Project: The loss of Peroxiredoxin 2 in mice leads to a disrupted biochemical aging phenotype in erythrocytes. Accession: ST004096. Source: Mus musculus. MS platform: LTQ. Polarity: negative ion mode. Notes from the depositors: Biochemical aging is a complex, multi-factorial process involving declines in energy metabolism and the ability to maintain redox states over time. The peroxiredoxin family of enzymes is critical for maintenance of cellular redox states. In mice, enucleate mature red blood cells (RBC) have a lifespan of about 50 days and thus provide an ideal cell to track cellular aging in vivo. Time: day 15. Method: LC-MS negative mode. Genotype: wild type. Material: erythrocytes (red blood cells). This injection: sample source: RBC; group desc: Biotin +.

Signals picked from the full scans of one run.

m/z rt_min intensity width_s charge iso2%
489.6 5.23 8.2e3 4 - -
321.4 5.23 5.3e3 4 - -
510.6 5.23 4.3e3 5 - -
470.4 5.23 3.5e3 4 - -
810.3 5.23 2.6e3 4 - -
635.6 5.23 1.9e3 3 - -
685.6 5.23 1.7e3 3 - -
527.4 5.23 1.7e3 4 - -
372.7 5.23 1.2e4 8 - -
518.3 5.23 8.6e3 2 - -
460.6 5.23 7.1e3 5 - -
525.3 5.23 6.5e3 2 - -
508.6 5.23 6.3e3 3 - -
654.2 5.23 6.0e3 2 - -
433.4 5.23 5.4e3 2 - -
860.6 5.23 4.2e3 4 - -
847.3 5.23 4.1e3 2 - -
784.3 5.23 3.1e3 3 - -
652.5 5.23 2.7e3 3 - -
835.5 5.23 2.4e3 3 - -
543.1 5.23 1.6e3 7 - -
270.4 5.24 1.3e4 3 - -
268.4 5.24 1.2e4 3 - -
438.3 5.24 5.9e3 2 - -
390.6 5.24 4.8e3 5 - -
515.4 5.24 4.8e3 3 - -
507.0 5.24 3.8e3 5 - -
351.3 5.24 3.7e3 3 - -
697.7 5.24 3.5e3 3 - -
880.1 5.24 3.2e3 4 - -
802.3 5.24 2.9e3 2 - -
886.7 5.24 2.5e3 3 - -
778.4 5.24 2.3e3 5 - -
484.4 5.24 2.2e3 8 - -
676.2 5.24 2.1e3 4 - -
262.1 5.25 1.4e4 2 - -
760.4 5.25 1.4e4 2 1 -
475.5 5.25 1.0e4 2 - -
478.0 5.25 1.0e4 3 - -
328.6 5.25 8.7e3 9 - -
414.2 5.25 6.8e3 5 - -
431.2 5.25 6.2e3 4 - -
485.4 5.25 6.0e3 2 - -
488.5 5.25 5.8e3 3 - -
294.3 5.25 5.5e3 9 - -
436.7 5.25 5.2e3 2 - -
429.3 5.25 4.8e3 8 - -
516.3 5.25 3.4e3 3 - -
661.8 5.25 1.8e3 5 - -
474.5 5.25 1.4e4 1 - -
412.4 5.25 1.3e4 5 - -
454.3 5.25 1.3e4 3 - -
464.4 5.25 1.3e4 2 - -
473.4 5.25 1.1e4 2 - -
488.1 5.25 8.8e3 2 - -
487.4 5.25 8.0e3 2 - -
443.1 5.25 7.9e3 2 - -
792.9 5.25 7.8e3 4 1 -
480.3 5.25 7.2e3 2 - -
406.3 5.25 6.6e3 4 - -
344.5 5.25 5.8e3 3 - -
873.3 5.25 5.8e3 3 - -
489.2 5.25 5.4e3 4 - -
374.1 5.25 5.2e3 4 - -
495.0 5.25 2.3e3 3 - -
863.3 5.25 2.0e3 3 - -
371.3 5.26 1.2e4 4 - -
478.3 5.26 9.0e3 3 - -
433.0 5.26 8.7e3 1 - -
444.3 5.26 8.2e3 2 - -
394.3 5.26 6.8e3 4 - -
477.3 5.26 4.8e3 7 - -
845.2 5.26 4.1e3 3 - -
505.0 5.26 3.4e3 2 - -
156.2 5.26 3.1e3 2 - -
508.0 5.26 3.1e3 3 - -
450.1 5.26 3.0e3 5 - -
517.3 5.26 2.6e3 4 - -
358.1 5.27 1.5e4 2 - -
416.4 5.27 9.3e3 5 - -
197.2 5.27 9.3e3 2 - -
533.2 5.27 8.6e3 2 1 -
261.3 5.27 5.5e3 2 - -
774.4 5.27 4.7e3 2 - -
442.2 5.27 1.1e4 4 - -
226.4 5.27 1.0e4 3 - -
289.2 5.27 1.0e4 6 - -
208.3 5.27 1.0e4 4 - -
526.4 5.27 7.4e3 3 - -
335.3 5.27 6.8e3 4 1 -
901.7 5.27 5.0e3 5 - -
763.4 5.27 3.7e3 2 - -
821.3 5.27 2.7e3 11 - -
441.4 5.28 1.5e4 4 - -
272.5 5.28 1.4e4 4 - -
398.3 5.28 1.4e4 4 - -
340.3 5.28 1.3e4 2 - -
479.3 5.28 1.1e4 4 - -
334.5 5.28 1.1e4 4 - -
369.2 5.28 1.1e4 2 - -
